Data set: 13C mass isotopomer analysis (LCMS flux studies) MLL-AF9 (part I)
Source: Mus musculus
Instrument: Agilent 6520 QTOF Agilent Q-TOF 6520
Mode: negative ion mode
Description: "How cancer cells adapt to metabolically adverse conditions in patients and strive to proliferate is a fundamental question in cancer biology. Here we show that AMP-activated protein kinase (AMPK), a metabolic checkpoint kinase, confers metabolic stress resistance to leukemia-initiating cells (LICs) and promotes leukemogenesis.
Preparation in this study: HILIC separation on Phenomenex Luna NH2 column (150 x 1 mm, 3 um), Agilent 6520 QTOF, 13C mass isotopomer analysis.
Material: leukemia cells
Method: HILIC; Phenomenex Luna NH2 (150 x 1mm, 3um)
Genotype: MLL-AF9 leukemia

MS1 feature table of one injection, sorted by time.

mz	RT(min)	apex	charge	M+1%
707.328	14.49	1.6e3	2	71
621.288	14.49	1.5e3	2	54
473.235	14.49	1.5e3	-	-
556.298	14.50	2.2e3	-	-
603.787	14.50	2.1e3	2	59
702.340	14.50	2.0e3	1	51
429.231	14.50	1.9e3	-	-
511.126	14.50	1.8e3	-	-
563.065	14.50	1.6e3	-	-
670.333	14.50	1.5e3	-	-
329.193	14.50	1.4e3	-	-
774.364	14.50	1.3e3	1	64
315.182	14.52	2.7e3	-	-
489.141	14.52	2.6e3	-	-
262.085	14.52	2.0e3	-	-
914.393	14.52	1.6e3	-	-
344.029	14.54	5.6e3	-	-
366.041	14.54	4.8e3	1	21
155.081	14.54	3.8e3	-	-
198.086	14.54	3.2e3	-	-
127.049	14.54	2.9e3	-	-
315.178	14.54	2.9e3	-	-
141.066	14.54	2.6e3	-	-
358.193	14.54	1.7e3	-	-
958.192	14.54	1.6e3	1	55
921.449	14.54	1.4e3	1	50
210.087	14.55	5.4e3	-	-
184.107	14.55	3.3e3	-	-
145.060	14.55	3.2e3	-	-
311.089	14.55	2.8e3	-	-
600.266	14.55	2.8e3	-	-
179.045	14.55	2.4e3	-	-
167.044	14.55	2.1e3	-	-
199.071	14.55	2.1e3	-	-
216.098	14.55	2.1e3	-	-
594.195	14.55	2.0e3	-	-
519.232	14.55	1.9e3	-	-
673.089	14.55	1.7e3	-	-
730.368	14.55	1.7e3	-	-
523.193	14.55	1.4e3	-	-
153.065	14.57	3.0e3	-	-
185.054	14.57	2.2e3	-	-
181.060	14.57	1.9e3	-	-
613.160	14.57	1.8e3	-	-
507.161	14.57	1.5e3	-	-
980.166	14.57	1.4e3	-	-
160.006	14.59	5.9e3	-	-
99.055	14.59	1.7e3	-	-
714.341	14.59	1.4e3	-	-
345.186	14.59	1.3e3	-	-
628.294	14.60	5.8e3	1	41
603.291	14.60	4.4e3	1	36
197.056	14.60	3.3e3	-	-
344.180	14.60	3.1e3	-	-
432.182	14.60	2.7e3	-	-
185.058	14.60	1.9e3	-	-
445.228	14.60	1.7e3	-	-
683.311	14.60	1.6e3	-	-
657.120	14.60	1.3e3	-	-
643.293	14.62	5.2e3	1	36
682.301	14.62	3.7e3	2	62
289.067	14.62	2.0e3	-	-
401.200	14.62	1.8e3	-	-
516.248	14.62	1.7e3	-	-
723.341	14.62	1.5e3	-	-
433.181	14.62	1.4e3	-	-
145.094	14.64	2.0e3	-	-
143.105	14.64	1.9e3	-	-
844.291	14.64	1.7e3	-	-
469.077	14.64	1.6e3	-	-
529.270	14.64	1.3e3	-	-
171.137	14.64	1.2e3	-	-
585.252	14.65	5.8e3	1	34
921.367	14.65	3.2e3	2	92
501.260	14.65	1.9e3	-	-
173.105	14.65	1.5e3	-	-
387.185	14.65	1.4e3	-	-
450.141	14.65	1.4e3	-	-
418.174	14.67	1.8e3	-	-
488.248	14.67	1.3e3	-	-
714.510	14.67	1.3e3	-	-
330.167	14.67	1.3e3	-	-
320.077	14.69	2.3e3	-	-
486.245	14.69	1.6e3	-	-
606.276	14.69	1.5e3	1	57
386.015	14.69	1.4e3	-	-
559.274	14.69	1.3e3	-	-
196.108	14.69	1.2e3	-	-
618.236	14.70	2.2e3	-	-
558.259	14.70	2.1e3	1	53
157.124	14.70	2.1e3	-	-
445.203	14.70	1.8e3	-	-
136.890	14.70	1.4e3	-	-
285.100	14.70	1.4e3	-	-
545.258	14.70	1.3e3	-	-
567.295	14.72	5.6e3	1	39
227.103	14.72	3.0e3	-	-
1085.549	14.72	2.9e3	2	155
302.134	14.72	2.6e3	-	-
617.257	14.72	1.9e3	-	-
660.131	14.72	1.6e3	-	-
130.085	14.72	1.6e3	-	-
479.174	14.74	5.1e3	1	30
543.244	14.74	5.0e3	-	-
376.131	14.74	3.9e3	-	-
502.232	14.74	2.3e3	-	-
417.192	14.74	2.0e3	-	-
373.168	14.74	1.8e3	-	-
474.222	14.74	1.4e3	-	-
486.233	14.74	1.4e3	-	-
416.176	14.74	1.3e3	-	-
447.199	14.74	1.3e3	-	-
251.057	14.75	3.3e3	-	-
359.154	14.75	2.9e3	-	-
760.294	14.75	2.8e3	1	39
766.327	14.75	2.6e3	1	44
253.072	14.75	2.5e3	-	-
332.141	14.75	2.5e3	-	-
240.097	14.75	2.5e3	-	-
465.162	14.75	2.2e3	-	-
257.168	14.75	1.5e3	-	-
1015.946	14.75	1.4e3	2	116
811.534	14.75	1.4e3	-	-
415.177	14.75	1.3e3	-	-
723.324	14.77	2.6e3	-	-
406.158	14.77	1.8e3	-	-
390.139	14.77	1.7e3	-	-
320.081	14.79	2.6e3	-	-
401.171	14.79	2.2e3	-	-
392.143	14.79	1.9e3	-	-
239.055	14.79	1.5e3	-	-
584.300	14.79	1.4e3	2	53
300.118	14.79	1.3e3	-	-
319.084	14.80	5.8e3	-	-
327.031	14.80	1.9e3	-	-
346.150	14.80	1.7e3	-	-
890.030	14.80	1.6e3	3	167
277.088	14.80	1.3e3	-	-
444.235	14.80	1.2e3	-	-
444.140	14.82	2.0e3	-	-
374.153	14.82	1.9e3	-	-
345.136	14.82	1.9e3	-	-
243.157	14.82	1.7e3	-	-
286.104	14.82	1.3e3	-	-
249.035	14.84	4.6e3	-	-
309.099	14.84	4.4e3	-	-
403.160	14.84	2.0e3	-	-
331.115	14.84	1.8e3	-	-
714.500	14.84	1.5e3	-	-
467.273	14.84	1.3e3	-	-
372.137	14.85	2.7e3	-	-
305.082	14.85	2.2e3	-	-
145.096	14.87	1.9e3	-	-
613.223	14.87	1.7e3	-	-
788.332	14.89	4.0e3	2	77
358.128	14.89	3.8e3	-	-
157.121	14.89	2.0e3	-	-
285.096	14.89	1.7e3	-	-
316.112	14.89	1.6e3	-	-
390.130	14.89	1.4e3	-	-
171.040	14.90	3.7e3	-	-
376.135	14.90	2.6e3	-	-
185.057	14.90	2.1e3	-	-
737.807	14.90	2.0e3	2	82
224.024	14.90	1.9e3	-	-
225.042	14.90	1.8e3	-	-
271.155	14.90	1.8e3	-	-
195.030	14.90	1.7e3	-	-
389.122	14.90	1.6e3	-	-
811.530	14.90	1.4e3	-	-
729.300	14.90	1.4e3	-	-
336.897	14.90	1.3e3	-	-
502.252	14.90	1.2e3	-	-
519.110	14.92	6.0e3	1	44
257.924	14.92	4.2e3	-	-
279.097	14.92	3.9e3	-	-
399.048	14.92	3.3e3	1	21
260.918	14.92	2.6e3	-	-
388.139	14.92	1.9e3	-	-
304.063	14.92	1.6e3	-	-
317.104	14.92	1.3e3	-	-
315.039	14.94	2.7e3	-	-
450.170	14.94	2.1e3	1	35
157.084	14.94	1.9e3	-	-
314.904	14.94	1.6e3	-	-
635.237	14.94	1.5e3	-	-
380.904	14.94	1.3e3	-	-
275.091	14.95	5.9e3	-	-
616.234	14.95	4.8e3	-	-
245.078	14.95	4.3e3	-	-
274.094	14.95	4.2e3	-	-
482.160	14.95	3.0e3	1	33
345.090	14.95	2.9e3	-	-
255.231	14.95	2.9e3	-	-
243.153	14.95	2.0e3	-	-
407.150	14.95	1.8e3	-	-
276.081	14.95	1.4e3	-	-
670.223	14.95	1.4e3	-	-
683.258	14.95	1.4e3	-	-
431.177	14.95	1.4e3	-	-
199.071	14.97	2.0e3	-	-
246.072	14.97	1.6e3	-	-
489.271	14.97	1.4e3	-	-
509.190	14.97	1.4e3	-	-
210.007	14.97	1.3e3	-	-
418.180	14.97	1.3e3	-	-
302.101	14.99	2.7e3	-	-
199.075	14.99	1.8e3	-	-
234.077	14.99	1.3e3	-	-
260.088	15.00	4.6e3	-	-
170.046	15.00	2.9e3	-	-
291.088	15.00	2.2e3	-	-
947.366	15.00	2.1e3	1	60
190.061	15.00	2.1e3	-	-
200.056	15.00	1.5e3	-	-
271.098	15.00	1.4e3	-	-
170.044	15.02	3.2e3	-	-
473.178	15.02	3.1e3	2	55
192.957	15.02	1.7e3	-	-
59.014	15.04	1.8e3	-	-
195.809	15.04	1.8e3	-	-
173.007	15.04	1.5e3	-	-
70.030	15.04	1.3e3	-	-
156.030	15.05	6.1e3	-	-
132.031	15.05	3.0e3	-	-
159.066	15.05	1.6e3	-	-
145.094	15.07	1.8e3	-	-
408.139	15.09	1.7e3	1	37
101.023	15.10	1.9e3	-	-
188.986	15.10	1.7e3	-	-
727.337	15.10	1.3e3	-	-
112.040	15.12	4.6e3	-	-
303.054	15.12	3.5e3	-	-
168.981	15.12	2.9e3	-	-
85.031	15.12	2.0e3	-	-
220.032	15.12	1.5e3	-	-
143.107	15.12	1.3e3	-	-
323.008	15.15	2.5e3	-	-
288.046	15.15	2.4e3	-	-
285.099	15.15	1.6e3	-	-
207.068	15.17	2.3e3	-	-
238.987	15.17	2.0e3	-	-
73.028	15.19	2.6e3	-	-
119.030	15.19	2.3e3	-	-
218.033	15.20	1.3e3	-	-
290.983	15.22	1.5e3	-	-
174.969	15.24	4.1e3	-	-
206.935	15.24	2.2e3	-	-
322.043	15.25	4.8e3	1	17
159.008	15.25	3.8e3	-	-
190.969	15.25	1.5e3	-	-
242.144	15.25	1.3e3	-	-
956.974	15.27	1.3e3	-	-
197.153	15.29	1.3e3	-	-
353.073	15.35	2.6e3	-	-
197.807	15.35	2.3e3	-	-
367.087	15.35	1.7e3	-	-
519.109	15.37	2.5e3	1	42
227.127	15.37	2.4e3	-	-
313.043	15.37	1.5e3	-	-
637.257	15.37	1.4e3	-	-
85.029	15.39	5.3e3	-	-
173.006	15.39	2.9e3	-	-
290.083	15.39	1.7e3	-	-
314.048	15.39	1.3e3	-	-
917.822	15.40	4.2e3	3	163
314.963	15.40	4.2e3	-	-
223.027	15.40	3.2e3	-	-
348.087	15.40	3.2e3	-	-
454.109	15.40	2.0e3	-	-
290.088	15.40	1.7e3	-	-
231.085	15.40	1.6e3	-	-
465.164	15.40	1.4e3	-	-
315.050	15.40	1.3e3	-	-
253.038	15.42	3.6e3	-	-
295.091	15.42	3.0e3	-	-
276.932	15.42	1.5e3	-	-
220.030	15.42	1.3e3	-	-
327.033	15.42	1.2e3	-	-
625.048	15.44	5.6e3	2	42
644.026	15.44	4.0e3	-	-
494.046	15.44	3.8e3	1	24
249.033	15.44	3.7e3	-	-
318.076	15.44	3.0e3	-	-
679.997	15.45	5.4e3	-	-
362.003	15.45	2.6e3	-	-
681.998	15.45	2.3e3	1	21
709.052	15.45	1.8e3	-	-
686.034	15.45	1.5e3	-	-
686.135	15.45	1.5e3	-	-
163.023	15.45	1.3e3	-	-
154.942	15.47	3.2e3	-	-
195.015	15.47	2.4e3	-	-
276.976	15.47	1.6e3	-	-
684.051	15.49	6.0e3	1	34
213.015	15.49	3.2e3	-	-
918.934	15.49	1.5e3	-	-
272.960	15.49	1.4e3	-	-
618.084	15.50	5.1e3	1	43
187.061	15.50	2.9e3	-	-
138.979	15.50	2.6e3	-	-
143.068	15.50	2.5e3	-	-
402.996	15.50	2.4e3	-	-
604.533	15.50	1.7e3	-	-
323.030	15.52	5.9e3	1	15
127.076	15.52	5.8e3	-	-
157.122	15.52	2.1e3	-	-
305.044	15.52	1.8e3	-	-
113.060	15.52	1.3e3	-	-
157.049	15.52	1.3e3	-	-
310.985	15.52	1.3e3	-	-
522.043	15.54	3.1e3	-	-
589.037	15.54	2.8e3	-	-
146.045	15.54	2.3e3	-	-
265.082	15.54	2.2e3	-	-
918.445	15.54	2.0e3	1	43
643.017	15.54	1.5e3	-	-
603.004	15.54	1.5e3	-	-
570.061	15.55	4.0e3	1	39
638.972	15.55	2.2e3	-	-
170.885	15.55	1.8e3	-	-
453.019	15.55	1.3e3	-	-
794.308	15.55	1.3e3	1	45
252.914	15.57	4.8e3	-	-
156.930	15.57	2.2e3	-	-
669.021	15.57	2.2e3	1	26
398.014	15.57	2.2e3	-	-
917.926	15.57	1.7e3	-	-
216.911	15.57	1.7e3	-	-
143.105	15.57	1.6e3	-	-
640.975	15.57	1.4e3	-	-
838.890	15.57	1.3e3	2	106
320.981	15.57	1.3e3	-	-
617.236	15.57	1.2e3	-	-
386.999	15.59	5.6e3	-	-
664.116	15.59	4.7e3	1	32
383.098	15.59	2.4e3	1	33
306.987	15.59	2.3e3	-	-
176.931	15.59	1.8e3	-	-
523.048	15.59	1.8e3	-	-
480.068	15.59	1.4e3	-	-
524.050	15.59	1.3e3	-	-
356.988	15.60	5.4e3	-	-
319.043	15.60	4.6e3	-	-
358.995	15.60	3.1e3	-	-
332.918	15.60	1.8e3	-	-
349.056	15.60	1.8e3	-	-
243.023	15.60	1.8e3	-	-
192.959	15.60	1.8e3	-	-
285.100	15.60	1.2e3	-	-
404.043	15.62	4.1e3	-	-
262.031	15.62	1.7e3	-	-
292.043	15.62	1.3e3	-	-
198.953	15.64	5.5e3	1	13
287.952	15.64	4.5e3	-	-
188.961	15.64	3.1e3	-	-
290.947	15.64	2.0e3	-	-
399.031	15.64	1.7e3	-	-
110.985	15.64	1.5e3	-	-
465.156	15.64	1.4e3	-	-
367.009	15.64	1.4e3	-	-
78.959	15.64	1.4e3	-	-
339.007	15.64	1.3e3	-	-
263.032	15.65	3.4e3	-	-
168.989	15.65	2.0e3	-	-
119.033	15.65	1.8e3	-	-
132.865	15.65	1.7e3	-	-
336.998	15.65	1.6e3	-	-
328.056	15.65	1.5e3	-	-
481.049	15.65	1.4e3	-	-
316.980	15.67	2.7e3	-	-
264.019	15.67	1.3e3	-	-
675.316	15.69	4.4e3	2	68
262.035	15.69	2.6e3	-	-
276.934	15.69	2.5e3	-	-
318.985	15.69	2.2e3	-	-
354.051	15.69	2.1e3	-	-
782.376	15.69	2.0e3	1	31
521.100	15.69	1.6e3	-	-
617.241	15.69	1.3e3	-	-
249.034	15.70	3.8e3	-	-
519.107	15.70	3.1e3	-	-
470.140	15.70	1.9e3	-	-
582.074	15.70	1.8e3	-	-
288.065	15.70	1.2e3	-	-
711.315	15.72	2.0e3	2	83
331.920	15.72	1.5e3	-	-
274.059	15.72	1.4e3	-	-
645.095	15.72	1.3e3	-	-
380.001	15.74	3.6e3	-	-
400.023	15.74	3.4e3	-	-
806.429	15.74	2.7e3	2	94
338.063	15.74	2.4e3	-	-
381.998	15.74	1.8e3	-	-
444.131	15.74	1.6e3	-	-
719.348	15.75	5.1e3	3	121
283.263	15.75	2.1e3	-	-
1079.527	15.77	6.1e3	2	101
646.079	15.77	3.1e3	-	-
121.029	15.79	6.1e3	-	-
